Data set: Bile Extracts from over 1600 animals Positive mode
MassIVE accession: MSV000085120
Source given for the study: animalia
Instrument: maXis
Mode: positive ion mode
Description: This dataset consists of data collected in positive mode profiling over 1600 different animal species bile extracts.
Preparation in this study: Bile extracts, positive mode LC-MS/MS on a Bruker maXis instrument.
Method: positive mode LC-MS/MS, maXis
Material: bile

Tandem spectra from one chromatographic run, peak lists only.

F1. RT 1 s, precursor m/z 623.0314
strong (>30%): 540.0063 623.0306 477.9872 558.0186
medium (5-30%): 393.9693 475.9922 455.9853 413.9733 331.9546 415.9707 541.0096 351.9580 353.9565 289.9467 287.9492 457.9836 478.9781 395.9693 269.9380 478.9960
weak (<5%): 373.9587 291.9407 267.9455 333.9498 311.9512 125.9924 290.9250 352.9357

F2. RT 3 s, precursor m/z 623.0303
strong (>30%): 540.0038 623.0342 477.9870 558.0150
medium (5-30%): 455.9893 393.9713 475.9922 415.9741 541.0110 413.9745 331.9533 289.9427 351.9608 457.9791 291.9381
weak (<5%): 290.9266 353.9588 269.9368 333.9522 329.9609 349.9597 391.9739 478.9881 373.9544 395.9676 292.9257 354.9393 125.9947

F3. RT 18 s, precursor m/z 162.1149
strong (>30%): 102.0958 103.0444 162.1138
medium (5-30%): 102.0643 104.0429 160.1030 114.0929 103.0880 117.0661
weak (<5%): 102.9547 128.0562

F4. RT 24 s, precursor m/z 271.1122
strong (>30%): 167.0549 243.0607 211.0782 200.0495 232.0762 182.0527 210.0635 139.0508 189.0368 197.0531 212.0681 201.0534 138.0270 229.0798
medium (5-30%): 271.1099 202.0496 168.0745 171.0722 224.1060 218.0589 254.0696 186.0365 261.0663 244.0622 137.0538 150.0326 136.0597 245.0604

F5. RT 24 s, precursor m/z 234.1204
strong (>30%): 200.0529 232.0772
medium (5-30%): 182.0425 189.0369 202.0522 201.0543 171.0270 118.0883 183.0440 175.0593 186.0402 159.0271 131.0308 218.0664 170.0426 184.0400 157.0486 186.0743 230.0583 126.0698 191.0339
weak (<5%): 188.0459 173.0279 139.0377 162.0803 154.0993 190.0417 129.0547

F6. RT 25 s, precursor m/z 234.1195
strong (>30%): 232.0786 200.0512 182.0397
medium (5-30%): 201.0527 189.0375 202.0517 175.0578 126.0670 218.0634 159.0273 183.0415 186.0337 170.0405 214.0694 232.1552 118.0904 203.0598 174.0858 202.1182 172.0465 184.0393 157.0461 217.0780 230.0577 176.0598 188.0494 131.0349 207.0844

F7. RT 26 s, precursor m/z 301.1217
strong (>30%): 211.0808 182.0546
medium (5-30%): 150.0277 139.0493 199.0795 138.0309 167.0527 200.0543 197.0562 212.0811 217.0783 232.0780 171.0744 194.0931 228.1088 179.0582 124.0504 156.0779 210.0599
weak (<5%): 243.0635 254.0768 170.0450 219.0750 209.0701 270.1511 229.0842 233.0742 188.0490

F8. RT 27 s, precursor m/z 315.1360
strong (>30%): 211.0808 182.0547
medium (5-30%): 171.0755 150.0299 139.0491 254.0872 212.0854 240.0976 169.0613 168.0770 167.0558 315.1335 199.0748 156.0775 138.0292
weak (<5%): 179.0580 183.0565 228.0958 124.0501 252.0680 140.0724 193.0285 196.0752 210.0677 284.1288

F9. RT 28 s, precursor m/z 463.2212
strong (>30%): 243.1064 182.0547
medium (5-30%): 139.0499 244.1089
weak (<5%): 183.0569 241.0902 211.0801

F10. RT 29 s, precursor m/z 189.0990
strong (>30%): 103.0426
medium (5-30%): 131.0729 175.0542 104.0392 121.0522 144.1037 131.0368 137.0394 162.1062 141.0167 144.1288 187.1446 104.1123 173.0672 186.0428 102.0592 101.0888 119.0369 118.0854 98.0713 106.0718 151.0571 148.0249 111.0768 160.0631 175.0168 102.0952 180.0775

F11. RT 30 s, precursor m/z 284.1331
strong (>30%): 210.0893 168.0753 124.0513 182.0486 139.0499
medium (5-30%): 223.0825 151.0765 200.0575 284.1353 185.0549 139.0753 138.0723 183.0742 180.0748 232.0805 224.1139 212.1037 238.1083 196.0675 211.0817 179.0418 190.0504 137.0343 197.0568 192.0760 175.0598 272.0822 140.0756

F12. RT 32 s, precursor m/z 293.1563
strong (>30%): 157.0756
medium (5-30%): 200.0788 114.0699 115.0529 128.0462 145.0754 158.0798 116.0512 200.0532
weak (<5%): 201.0760 205.0990 179.0680 231.1041 263.1116 103.0550 264.1270 176.1252 235.0943 188.1396 243.1302 175.0918 102.0671 165.0647 186.0695
